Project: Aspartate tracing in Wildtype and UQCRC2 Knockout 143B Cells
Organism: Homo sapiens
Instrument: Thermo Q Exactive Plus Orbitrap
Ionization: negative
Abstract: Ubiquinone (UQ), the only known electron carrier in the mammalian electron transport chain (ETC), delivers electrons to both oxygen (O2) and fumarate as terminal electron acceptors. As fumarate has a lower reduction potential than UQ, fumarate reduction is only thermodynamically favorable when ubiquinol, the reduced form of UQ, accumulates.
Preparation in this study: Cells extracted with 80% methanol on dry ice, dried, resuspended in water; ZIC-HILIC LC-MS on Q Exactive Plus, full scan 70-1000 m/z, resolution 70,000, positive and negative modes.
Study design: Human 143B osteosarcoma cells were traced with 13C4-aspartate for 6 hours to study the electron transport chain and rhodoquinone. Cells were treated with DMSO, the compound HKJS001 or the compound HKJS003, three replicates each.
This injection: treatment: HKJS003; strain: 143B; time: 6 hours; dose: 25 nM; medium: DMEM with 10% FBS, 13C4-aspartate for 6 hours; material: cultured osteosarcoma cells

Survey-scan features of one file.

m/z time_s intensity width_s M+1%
132.055 552 1.3e5 4 -
80.964 552 1.1e5 33 -
130.040 552 6.1e4 4 -
207.955 552 5.1e4 17 -
163.061 552 4.7e4 17 -
192.102 552 3.3e4 16 -
211.169 552 2.6e4 13 -
93.000 552 2.4e4 6 -
223.926 552 2.3e4 17 -
259.022 552 1.2e5 14 -
632.267 552 3.8e4 13 38
618.251 552 2.9e4 9 29
398.985 552 2.4e4 10 -
158.024 553 5.0e4 13 -
108.020 553 4.1e4 7 -
393.094 553 4.0e4 13 -
789.139 553 3.1e4 13 -
197.154 553 3.1e4 41 -
250.020 553 3.1e4 9 -
195.138 553 3.1e4 19 -
273.038 554 8.4e4 17 -
604.130 554 3.4e4 13 -
313.044 555 2.2e5 12 -
616.148 555 4.5e4 17 23
365.047 555 3.4e4 10 -
152.070 555 3.4e4 52 -
186.084 555 2.7e4 33 -
235.133 555 2.4e4 7 -
323.028 555 1.2e5 17 -
322.044 555 8.1e4 13 -
563.067 555 2.7e4 17 -
192.017 556 9.9e4 13 -
755.073 556 5.6e4 12 -
149.046 556 5.5e4 25 -
517.112 556 5.5e4 14 -
288.005 556 5.3e4 13 -
137.034 556 4.4e4 17 -
170.081 556 4.1e4 49 -
164.115 556 3.3e4 36 -
153.054 556 3.1e4 39 -
155.034 556 2.3e4 7 -
302.533 557 2.4e5 17 12
684.051 557 1.0e5 11 -
304.038 557 3.2e4 13 -
421.064 558 9.7e4 10 13
157.115 558 5.8e4 10 -
120.979 558 5.2e4 12 -
839.092 558 4.7e4 13 -
95.024 558 4.0e4 23 -
443.046 558 3.1e4 11 -
139.111 558 2.9e4 9 -
164.107 558 2.7e4 15 -
229.144 558 2.6e4 26 -
80.964 559 1.0e5 6 -
232.010 559 1.0e5 12 -
243.098 559 7.0e4 19 -
141.054 559 4.4e4 7 -
231.997 559 4.2e4 10 -
108.020 559 4.0e4 10 -
118.040 559 3.5e4 6 -
460.086 559 3.1e4 10 -
652.152 559 2.7e4 9 -
165.054 559 2.5e4 12 -
140.034 559 2.4e4 16 -
494.047 559 2.7e4 19 -
73.028 561 2.3e5 12 -
628.056 561 2.2e5 20 -
85.028 561 1.2e5 175 -
303.035 561 7.9e4 14 -
380.026 561 7.0e4 10 -
125.899 561 6.6e4 7 -
99.007 561 6.4e4 31 -
495.181 561 4.9e4 10 -
200.173 561 4.3e4 52 -
127.013 561 3.7e4 26 -
483.041 561 3.5e4 10 -
151.075 561 3.4e4 27 -
105.033 561 3.4e4 38 -
617.058 561 3.2e4 9 52
128.070 561 2.7e4 9 -
173.044 561 2.4e4 6 -
111.080 561 2.4e4 9 -
178.086 561 2.4e4 6 -
416.966 562 3.8e4 6 -
225.149 562 3.3e4 6 -
156.102 562 3.0e4 28 -
402.008 562 2.5e4 13 -
380.944 562 1.9e5 9 9
629.060 562 4.9e4 18 -
493.026 562 4.4e4 13 20
644.029 562 4.0e4 20 -
631.067 562 3.3e4 29 -
268.916 564 2.3e5 12 -
248.957 564 9.3e4 10 -
157.129 564 6.3e4 6 -
481.166 564 4.5e4 10 29
317.027 564 4.3e4 9 -
356.999 564 4.1e4 9 -
184.097 564 4.0e4 28 -
175.024 564 3.8e4 12 -
